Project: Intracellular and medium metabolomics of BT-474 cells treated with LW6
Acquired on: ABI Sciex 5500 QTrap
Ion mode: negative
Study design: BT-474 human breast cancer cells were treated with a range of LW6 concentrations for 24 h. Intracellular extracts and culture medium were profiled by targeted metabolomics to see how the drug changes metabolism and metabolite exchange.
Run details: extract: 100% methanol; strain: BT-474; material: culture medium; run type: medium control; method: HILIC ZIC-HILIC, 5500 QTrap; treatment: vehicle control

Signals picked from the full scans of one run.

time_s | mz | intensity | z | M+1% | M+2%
40 | 93.035 | 4.0e2 | - | - | -
48 | 253.217 | 1.2e3 | - | - | -
50 | 227.202 | 2.5e3 | - | - | -
56 | 227.202 | 2.4e3 | - | - | -
64 | 78.960 | 2.4e2 | - | - | -
80 | 269.249 | 1.3e4 | - | - | -
82 | 253.217 | 1.8e4 | - | - | -
82 | 227.202 | 8.5e3 | - | - | -
83 | 255.230 | 9.5e4 | - | - | -
90 | 143.108 | 1.2e5 | - | - | -
92 | 78.960 | 1.6e2 | - | - | -
95 | 78.960 | 2.4e2 | - | - | -
105 | 93.035 | 1.0e6 | - | - | -
106 | 195.045 | 6.4e5 | - | - | -
152 | 88.052 | 1.5e4 | - | - | -
161 | 73.030 | 4.2e4 | - | - | -
168 | 87.009 | 4.9e2 | - | - | -
175 | 93.035 | 8.0e2 | - | - | -
192 | 71.014 | 5.0e3 | - | - | -
193 | 87.009 | 5.3e3 | - | - | -
195 | 44.998 | 1.0e6 | - | - | -
229 | 147.045 | 6.7e5 | - | - | -
268 | 147.045 | 5.6e4 | - | - | -
287 | 120.012 | 6.0e4 | - | - | -
288 | 78.960 | 3.9e2 | - | - | -
292 | 78.960 | 4.9e2 | - | - | -
302 | 78.960 | 2.4e2 | - | - | -
312 | 120.012 | 6.3e4 | - | - | -
315 | 78.960 | 4.4e2 | - | - | -
334 | 79.957 | 1.0e3 | - | - | -
336 | 78.960 | 1.8e2 | - | - | -
342 | 120.012 | 9.1e4 | - | - | -
344 | 78.960 | 4.4e2 | - | - | -
355 | 102.056 | 3.3e3 | - | - | -
367 | 88.040 | 1.3e4 | - | - | -
374 | 120.012 | 2.4e4 | - | - | -
381 | 102.056 | 3.8e6 | - | - | -
381 | 128.035 | 1.1e6 | - | - | -
387 | 79.957 | 3.4e4 | - | - | -
391 | 78.960 | 1.8e2 | - | - | -
394 | 115.004 | 7.5e5 | - | - | -
395 | 88.040 | 3.3e6 | - | - | -
399 | 88.040 | 3.0e6 | - | - | -
402 | 87.009 | 3.7e3 | - | - | -
409 | 408.011 | 1.8e2 | - | - | -
412 | 73.033 | 3.6e4 | - | - | -
412 | 99.009 | 4.9e3 | - | - | -
422 | 79.957 | 6.0e2 | - | - | -
434 | 120.012 | 1.7e6 | - | - | -
434 | 74.007 | 4.9e5 | - | - | -
439 | 115.004 | 1.9e4 | - | - | -
445 | 115.004 | 4.1e4 | - | - | -
445 | 71.014 | 1.4e4 | - | - | -
445 | 78.960 | 3.5e2 | - | - | -
463 | 173.009 | 2.0e3 | - | - | -
464 | 111.009 | 1.7e4 | - | - | -
497 | 71.014 | 5.4e3 | - | - | -
514 | 71.014 | 6.6e3 | - | - | -
517 | 111.009 | 2.3e4 | - | - | -
774 | 156.078 | 3.9e4 | - | - | -
775 | 131.083 | 6.4e5 | - | - | -
